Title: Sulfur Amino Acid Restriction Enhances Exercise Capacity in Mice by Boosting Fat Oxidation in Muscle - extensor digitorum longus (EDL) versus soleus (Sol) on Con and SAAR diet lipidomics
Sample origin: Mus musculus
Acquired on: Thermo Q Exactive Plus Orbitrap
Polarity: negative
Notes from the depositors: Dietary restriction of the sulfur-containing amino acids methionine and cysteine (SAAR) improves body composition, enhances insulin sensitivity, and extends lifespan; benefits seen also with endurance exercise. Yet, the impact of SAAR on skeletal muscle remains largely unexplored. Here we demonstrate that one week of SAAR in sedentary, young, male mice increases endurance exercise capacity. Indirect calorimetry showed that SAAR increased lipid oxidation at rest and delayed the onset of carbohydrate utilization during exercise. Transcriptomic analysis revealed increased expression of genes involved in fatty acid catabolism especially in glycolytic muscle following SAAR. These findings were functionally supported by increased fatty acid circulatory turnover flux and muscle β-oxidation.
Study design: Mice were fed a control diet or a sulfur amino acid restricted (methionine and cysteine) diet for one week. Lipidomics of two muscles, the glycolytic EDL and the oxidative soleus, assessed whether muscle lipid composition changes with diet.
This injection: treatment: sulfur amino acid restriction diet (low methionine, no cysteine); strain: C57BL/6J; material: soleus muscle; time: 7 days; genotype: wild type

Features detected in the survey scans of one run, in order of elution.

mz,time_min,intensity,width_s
431.229,5.57,7.3e5,61
539.271,5.57,3.2e5,20
465.235,5.57,3.0e5,23
218.006,5.57,2.7e5,28
292.025,5.59,1.0e6,24
451.220,5.62,4.1e5,21
669.335,5.62,3.4e5,52
451.256,5.62,3.2e5,32
545.237,5.64,6.0e5,21
505.266,5.66,1.1e6,59
471.201,5.69,7.6e5,25
329.176,5.69,5.0e5,20
498.220,5.69,4.5e5,24
341.109,5.71,4.8e5,56
389.197,5.71,2.4e5,17
435.187,5.71,2.3e5,18
257.819,5.73,1.1e6,59
435.224,5.73,1.1e6,32
219.845,5.73,5.7e5,43
259.816,5.73,3.9e5,54
377.218,5.73,3.8e5,27
201.802,5.76,1.9e5,27
375.203,5.76,1.7e5,29
255.822,5.78,1.1e6,42
303.182,5.78,3.2e5,25
263.853,5.78,1.8e5,22
265.850,5.78,1.2e5,13
489.271,5.80,6.3e5,77
506.270,5.80,2.8e5,50
525.250,5.80,2.6e5,38
647.292,5.80,1.4e5,21
761.336,5.80,1.3e5,8
421.172,5.83,8.6e5,20
397.127,5.83,2.4e5,17
315.124,5.83,1.3e5,13
387.167,5.85,2.2e5,21
325.130,5.85,1.8e5,17
379.176,5.85,1.4e5,14
445.209,5.87,4.1e5,42
329.161,5.87,2.7e5,52
651.324,5.90,6.7e5,56
509.217,5.90,2.4e5,46
256.164,5.90,1.4e5,10
577.250,5.90,1.2e5,17
315.145,5.90,1.2e5,8
417.214,5.92,6.8e5,43
577.287,5.94,1.1e6,43
555.249,5.94,2.1e5,17
385.188,5.94,2.0e5,36
509.297,5.94,1.6e5,17
676.304,5.94,1.5e5,15
489.235,5.97,8.6e5,59
459.225,5.97,3.6e5,71
475.219,5.97,3.1e5,63
606.282,5.97,1.4e5,13
453.190,5.99,9.8e5,20
329.140,5.99,4.2e5,20
461.240,6.01,1.1e6,57
389.182,6.01,3.6e5,46
579.268,6.01,3.3e5,75
522.265,6.01,3.0e5,45
480.209,6.04,2.7e5,21
709.328,6.04,2.1e5,24
728.379,6.04,1.9e5,25
435.203,6.06,9.8e5,39
595.298,6.06,7.3e5,56
459.261,6.06,5.4e5,74
403.234,6.06,2.9e5,68
287.129,6.06,2.4e5,18
419.266,6.06,2.3e5,18
785.418,6.06,2.2e5,18
520.285,6.06,2.0e5,35
631.334,6.06,2.0e5,11
571.275,6.06,1.7e5,28
563.272,6.08,1.0e6,59
503.250,6.08,9.6e5,46
637.344,6.08,5.0e5,52
505.230,6.08,3.7e5,61
273.171,6.08,3.2e5,50
673.322,6.08,2.3e5,27
361.224,6.08,2.3e5,34
568.307,6.08,1.9e5,25
680.359,6.08,1.7e5,13
611.293,6.11,7.0e5,17
573.233,6.11,6.3e5,18
600.251,6.11,5.7e5,21
727.376,6.11,4.3e5,46
737.322,6.11,4.0e5,15
429.213,6.11,3.6e5,75
711.381,6.11,3.4e5,57
473.986,6.11,2.9e5,10
685.330,6.11,2.9e5,13
716.336,6.11,2.9e5,64
475.983,6.11,2.8e5,8
415.198,6.11,2.8e5,56
295.119,6.11,2.6e5,18
575.229,6.11,2.4e5,18
317.161,6.11,2.1e5,43
801.413,6.11,2.1e5,34
537.256,6.13,9.9e5,18
463.220,6.13,7.9e5,25
519.245,6.13,6.5e5,61
609.314,6.13,5.2e5,49
235.098,6.13,4.1e5,26
551.307,6.13,4.0e5,57
679.319,6.13,3.1e5,67
371.172,6.13,1.8e5,39
579.303,6.15,9.2e5,59
221.082,6.15,7.3e5,18
653.340,6.15,7.0e5,54
283.155,6.15,6.9e5,56
792.351,6.15,5.9e5,14
483.201,6.15,5.6e5,26
663.285,6.15,4.8e5,17
647.269,6.15,4.4e5,17
783.403,6.15,4.2e5,38
839.368,6.15,3.9e5,11
201.150,6.15,3.8e5,15
674.288,6.15,3.4e5,17
951.466,6.15,3.4e5,13
211.098,6.15,3.3e5,29
331.155,6.15,2.9e5,21
259.155,6.15,2.8e5,39
393.228,6.15,2.5e5,14
395.148,6.15,2.3e5,8
841.370,6.15,2.3e5,6
501.193,6.15,2.2e5,10
287.150,6.15,2.2e5,43
268.192,6.15,2.0e5,7
877.429,6.18,9.7e5,15
499.196,6.18,6.9e5,19
709.366,6.18,6.9e5,40
267.124,6.18,4.4e5,40
559.276,6.18,3.6e5,63
745.342,6.18,3.2e5,26
255.160,6.20,8.8e5,39
563.307,6.20,6.0e5,67
526.214,6.20,5.7e5,18
425.219,6.20,3.9e5,38
443.229,6.20,3.7e5,70
633.313,6.20,3.3e5,60
553.250,6.20,3.3e5,14
573.292,6.20,3.2e5,75
857.440,6.20,2.3e5,14
682.372,6.20,2.1e5,10
285.171,6.22,1.1e6,26
345.228,6.22,4.6e5,18
671.307,6.22,4.5e5,36
327.182,6.22,4.2e5,59
425.159,6.22,4.0e5,19
371.208,6.22,3.8e5,73
357.135,6.22,3.7e5,8
742.123,6.22,3.5e5,11
712.346,6.22,3.2e5,18
744.120,6.22,3.0e5,15
565.322,6.22,2.7e5,56
562.296,6.22,2.6e5,39
534.300,6.22,2.5e5,26
793.353,6.22,2.5e5,8
717.344,6.22,2.5e5,21
653.301,6.22,2.4e5,47
297.135,6.22,2.3e5,40
784.405,6.22,1.9e5,13
635.329,6.24,8.4e5,50
767.408,6.24,3.5e5,46
621.239,6.24,2.9e5,7
710.368,6.24,2.8e5,39
643.309,6.24,2.6e5,56
700.340,6.24,2.2e5,57
861.434,6.27,7.3e5,17
693.371,6.27,4.5e5,52
413.219,6.27,4.3e5,88
619.296,6.27,4.2e5,59
471.224,6.27,2.5e5,29
569.239,6.27,2.4e5,15
589.248,6.27,2.3e5,7
727.335,6.27,2.2e5,10
531.281,6.29,8.1e5,64
399.239,6.29,6.1e5,71
776.356,6.29,6.0e5,15
445.245,6.29,5.6e5,52
257.140,6.29,5.3e5,50
411.179,6.29,4.1e5,11
668.086,6.29,4.0e5,15
823.371,6.29,4.0e5,13
785.380,6.29,3.9e5,36
670.083,6.29,3.6e5,15
271.155,6.29,3.3e5,61
490.018,6.29,3.3e5,7
399.203,6.29,3.2e5,78
795.439,6.29,3.2e5,8
469.245,6.29,2.7e5,73
670.295,6.29,2.6e5,28
767.371,6.29,2.6e5,49
732.330,6.29,2.4e5,13
723.344,6.29,2.3e5,22
695.386,6.29,2.2e5,24
371.172,6.29,2.2e5,6
749.337,6.31,9.6e5,15
721.402,6.31,8.1e5,11
